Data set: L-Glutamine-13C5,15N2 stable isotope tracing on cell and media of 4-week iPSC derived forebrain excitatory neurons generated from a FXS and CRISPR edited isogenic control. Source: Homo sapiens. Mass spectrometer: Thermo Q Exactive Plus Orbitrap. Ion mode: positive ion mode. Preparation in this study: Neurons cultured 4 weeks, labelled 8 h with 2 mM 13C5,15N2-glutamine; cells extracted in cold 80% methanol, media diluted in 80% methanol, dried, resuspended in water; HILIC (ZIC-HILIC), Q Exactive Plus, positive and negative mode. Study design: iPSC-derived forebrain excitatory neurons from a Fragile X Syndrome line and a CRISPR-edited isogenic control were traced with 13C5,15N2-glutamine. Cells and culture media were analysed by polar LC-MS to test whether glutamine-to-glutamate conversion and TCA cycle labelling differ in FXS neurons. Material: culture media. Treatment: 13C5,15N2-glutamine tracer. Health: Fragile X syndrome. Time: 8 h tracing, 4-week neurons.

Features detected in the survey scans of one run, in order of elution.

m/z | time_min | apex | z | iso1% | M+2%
130.098 | 0.15 | 4.7e4 | - | - | -
101.035 | 0.15 | 4.1e4 | - | - | -
239.106 | 0.20 | 4.1e4 | - | - | -
195.088 | 0.32 | 4.1e4 | - | - | -
130.150 | 0.34 | 5.2e4 | - | - | -
228.123 | 0.34 | 4.8e4 | - | - | -
95.025 | 0.37 | 4.4e4 | - | - | -
183.088 | 0.37 | 3.7e4 | - | - | -
214.253 | 0.39 | 3.8e4 | - | - | -
154.061 | 0.41 | 4.0e4 | - | - | -
119.061 | 0.41 | 4.0e4 | - | - | -
158.165 | 0.41 | 3.8e4 | - | - | -
100.113 | 0.44 | 6.6e5 | - | - | -
277.095 | 0.44 | 4.5e4 | - | - | -
182.118 | 0.44 | 3.9e4 | - | - | -
144.982 | 0.46 | 4.7e5 | - | - | -
223.169 | 0.46 | 4.3e4 | - | - | -
289.162 | 0.46 | 3.9e4 | - | - | -
179.082 | 0.46 | 3.7e4 | - | - | -
155.093 | 0.49 | 4.8e4 | - | - | -
115.064 | 0.49 | 3.8e4 | - | - | -
131.156 | 0.51 | 9.5e4 | - | - | -
141.077 | 0.51 | 5.0e4 | - | - | -
234.149 | 0.51 | 4.6e4 | - | - | -
209.154 | 0.51 | 4.0e4 | - | - | -
551.632 | 0.54 | 4.9e4 | - | - | -
239.128 | 0.54 | 4.3e4 | - | - | -
123.117 | 0.54 | 4.1e4 | - | - | -
89.060 | 0.54 | 4.1e4 | - | - | -
105.034 | 0.54 | 3.9e4 | - | - | -
392.287 | 0.56 | 3.7e4 | - | - | -
280.163 | 0.61 | 3.8e4 | - | - | -
772.273 | 0.63 | 3.7e4 | - | - | -
213.233 | 0.70 | 7.1e4 | - | - | -
337.296 | 0.70 | 6.4e4 | - | - | -
268.104 | 0.73 | 4.0e4 | - | - | -
267.195 | 0.73 | 3.9e4 | - | - | -
214.099 | 0.75 | 3.7e4 | - | - | -
251.201 | 0.78 | 3.8e4 | - | - | -
200.128 | 0.78 | 3.7e4 | - | - | -
289.162 | 0.83 | 3.7e4 | - | - | -
206.154 | 0.88 | 3.6e4 | - | - | -
708.511 | 0.90 | 4.4e4 | - | - | -
81.070 | 1.07 | 4.2e4 | - | - | -
186.149 | 1.09 | 3.7e4 | - | - | -
75.058 | 1.24 | 5.7e4 | - | - | -
199.217 | 1.26 | 1.8e5 | - | - | -
133.064 | 1.26 | 4.4e4 | - | - | -
267.195 | 1.31 | 4.7e4 | - | - | -
177.077 | 1.34 | 4.8e4 | - | - | -
145.076 | 1.34 | 3.9e4 | - | - | -
119.061 | 1.34 | 3.9e4 | - | - | -
237.196 | 1.36 | 9.2e5 | 1 | 16 | -
252.025 | 1.36 | 3.8e4 | - | - | -
98.072 | 1.39 | 1.0e6 | - | - | -
339.312 | 1.39 | 1.8e5 | 1 | 21 | -
101.071 | 1.39 | 1.8e5 | - | - | -
84.056 | 1.39 | 8.3e4 | - | - | -
180.113 | 1.39 | 5.9e4 | - | - | -
193.097 | 1.39 | 4.8e4 | - | - | -
178.109 | 1.39 | 4.5e4 | - | - | -
130.098 | 1.39 | 4.2e4 | - | - | -
189.114 | 1.39 | 4.0e4 | - | - | -
111.067 | 1.41 | 5.0e4 | - | - | -
198.149 | 1.41 | 4.0e4 | - | - | -
126.078 | 1.41 | 3.6e4 | - | - | -
182.191 | 1.43 | 1.1e5 | - | - | -
207.124 | 1.43 | 4.8e4 | - | - | -
173.129 | 1.43 | 4.4e4 | - | - | -
268.104 | 1.43 | 4.0e4 | - | - | -
101.035 | 1.48 | 5.0e4 | - | - | -
274.910 | 1.48 | 4.8e4 | - | - | -
822.752 | 1.48 | 3.8e4 | - | - | -
205.086 | 1.51 | 4.9e4 | - | - | -
133.101 | 1.51 | 4.7e4 | - | - | -
150.027 | 1.51 | 4.1e4 | - | - | -
311.269 | 1.51 | 3.7e4 | - | - | -
163.098 | 1.53 | 1.6e5 | - | - | -
142.061 | 1.53 | 5.6e4 | - | - | -
192.077 | 1.53 | 5.0e4 | - | - | -
205.109 | 1.53 | 4.8e4 | - | - | -
113.091 | 1.53 | 4.7e4 | - | - | -
85.040 | 1.53 | 4.6e4 | - | - | -
250.892 | 1.53 | 4.5e4 | - | - | -
150.128 | 1.53 | 4.5e4 | - | - | -
285.335 | 1.53 | 4.1e4 | - | - | -
196.108 | 1.53 | 3.9e4 | - | - | -
232.119 | 1.53 | 3.9e4 | - | - | -
113.083 | 1.53 | 3.8e4 | - | - | -
99.075 | 1.56 | 4.7e4 | - | - | -
296.052 | 1.56 | 4.4e4 | - | - | -
169.109 | 1.56 | 4.2e4 | - | - | -
182.118 | 1.56 | 3.6e4 | - | - | -
127.087 | 1.58 | 3.1e5 | - | - | -
136.087 | 1.58 | 2.3e5 | - | - | -
158.165 | 1.60 | 4.1e4 | - | - | -
124.112 | 1.60 | 4.0e4 | - | - | -
151.112 | 1.60 | 3.8e4 | - | - | -
73.077 | 1.63 | 6.0e5 | - | - | -
186.944 | 1.63 | 4.0e4 | - | - | -
105.034 | 1.63 | 3.9e4 | - | - | -
270.316 | 1.63 | 3.8e4 | - | - | -
154.061 | 1.63 | 3.8e4 | - | - | -
96.056 | 1.65 | 5.4e4 | - | - | -
256.264 | 1.65 | 5.1e4 | - | - | -
141.077 | 1.65 | 4.5e4 | - | - | -
166.123 | 1.68 | 4.5e4 | - | - | -
262.144 | 1.68 | 3.7e4 | - | - | -
211.181 | 1.70 | 2.3e5 | 1 | 15 | -
185.201 | 1.70 | 1.4e5 | - | - | -
192.102 | 1.70 | 4.2e4 | - | - | -
236.073 | 1.70 | 4.2e4 | - | - | -
150.092 | 1.70 | 4.0e4 | - | - | -
253.191 | 1.70 | 3.7e4 | - | - | -
176.082 | 1.70 | 3.7e4 | - | - | -
72.081 | 1.73 | 7.9e5 | 1 | 6 | -
210.197 | 1.73 | 6.0e4 | - | - | -
200.128 | 1.73 | 4.7e4 | - | - | -
306.072 | 1.73 | 4.6e4 | - | - | -
162.103 | 1.73 | 4.2e4 | - | - | -
145.076 | 1.73 | 4.2e4 | - | - | -
214.108 | 1.73 | 3.8e4 | - | - | -
156.042 | 1.73 | 3.7e4 | - | - | -
146.980 | 1.75 | 2.2e5 | - | - | -
252.159 | 1.75 | 4.1e4 | - | - | -
117.091 | 1.80 | 3.7e4 | - | - | -
267.174 | 1.82 | 1.4e5 | - | - | -
240.142 | 1.82 | 8.1e4 | - | - | -
520.355 | 1.85 | 3.1e5 | - | - | -
194.085 | 1.85 | 1.9e5 | - | - | -
850.785 | 1.85 | 7.1e4 | - | - | -
339.289 | 1.87 | 7.8e5 | 1 | 22 | -
577.519 | 1.87 | 5.3e5 | 1 | 36 | -
888.572 | 1.87 | 5.0e5 | 1 | 59 | -
361.274 | 1.87 | 4.5e5 | - | - | -
816.575 | 1.87 | 4.3e5 | 1 | 39 | 54
492.324 | 1.87 | 4.1e5 | - | - | -
337.274 | 1.87 | 4.1e5 | - | - | -
475.297 | 1.87 | 3.9e5 | 1 | 40 | -
363.289 | 1.87 | 3.8e5 | - | - | -
862.559 | 1.87 | 3.2e5 | 1 | 52 | -
890.587 | 1.87 | 3.0e5 | 1 | 43 | -
886.557 | 1.87 | 2.3e5 | - | - | -
365.305 | 1.87 | 2.3e5 | - | - | -
860.542 | 1.87 | 1.7e5 | - | - | -
788.545 | 1.89 | 9.5e5 | 1 | 46 | -
790.561 | 1.89 | 9.3e5 | 1 | 46 | 74
629.551 | 1.89 | 8.8e5 | 1 | 43 | -
762.529 | 1.89 | 7.5e5 | 1 | 53 | 35
625.519 | 1.89 | 7.1e5 | 1 | 44 | -
887.564 | 1.89 | 4.5e5 | - | - | -
902.575 | 1.89 | 4.2e5 | 1 | 59 | -
836.544 | 1.89 | 4.2e5 | 1 | 58 | -
599.504 | 1.89 | 3.4e5 | - | - | -
810.528 | 1.89 | 3.2e5 | - | - | -
601.519 | 1.89 | 3.1e5 | - | - | -
866.590 | 1.89 | 1.9e5 | - | - | -
885.548 | 1.89 | 1.7e5 | - | - | -
878.573 | 1.89 | 1.5e5 | - | - | -
628.195 | 1.92 | 1.0e6 | 1 | 57 | 38
73.717 | 1.92 | 9.6e5 | - | - | -
776.232 | 1.92 | 9.1e5 | 1 | 61 | 47
219.174 | 1.92 | 8.9e5 | - | - | -
801.552 | 1.92 | 8.5e5 | 1 | 63 | -
545.457 | 1.92 | 7.7e5 | - | - | -
269.226 | 1.92 | 7.4e5 | - | - | -
703.215 | 1.92 | 6.6e5 | - | - | -
493.389 | 1.92 | 6.6e5 | 1 | 34 | -
654.332 | 1.92 | 5.6e5 | 1 | 55 | -
850.251 | 1.92 | 5.5e5 | - | - | -
851.252 | 1.92 | 5.4e5 | 1 | 79 | -
563.467 | 1.92 | 4.6e5 | 1 | 44 | -
73.828 | 1.92 | 4.1e5 | - | - | -
760.512 | 1.92 | 4.1e5 | 1 | 54 | -
75.609 | 1.92 | 4.1e5 | - | - | -
925.270 | 1.92 | 3.4e5 | 1 | 74 | -
647.459 | 1.92 | 3.2e5 | - | - | -
748.528 | 1.92 | 3.1e5 | - | - | -
566.551 | 1.92 | 3.0e5 | - | - | -
580.494 | 1.92 | 3.0e5 | - | - | -
81.618 | 1.92 | 2.8e5 | - | - | -
73.716 | 1.92 | 1.9e5 | - | - | -
561.452 | 1.92 | 1.9e5 | - | - | -
520.509 | 1.92 | 1.8e5 | - | - | -
575.504 | 1.92 | 1.8e5 | - | - | -
75.720 | 1.92 | 1.8e5 | - | - | -
774.542 | 1.92 | 1.7e5 | - | - | -
566.478 | 1.92 | 1.6e5 | - | - | -
702.213 | 1.94 | 9.9e5 | 3 | 66 | -
531.441 | 1.94 | 9.7e5 | 1 | 40 | -
716.523 | 1.94 | 7.0e5 | 1 | 45 | -
780.589 | 1.94 | 6.9e5 | - | - | -
832.585 | 1.94 | 6.5e5 | 1 | 48 | -
554.176 | 1.94 | 6.4e5 | 1 | 46 | -
740.522 | 1.94 | 6.2e5 | 1 | 58 | -
81.506 | 1.94 | 5.8e5 | - | - | -
704.212 | 1.94 | 5.1e5 | 1 | 41 | -
445.120 | 1.94 | 4.3e5 | - | - | -
776.558 | 1.94 | 3.9e5 | 1 | 61 | -
473.318 | 1.94 | 3.7e5 | - | - | -
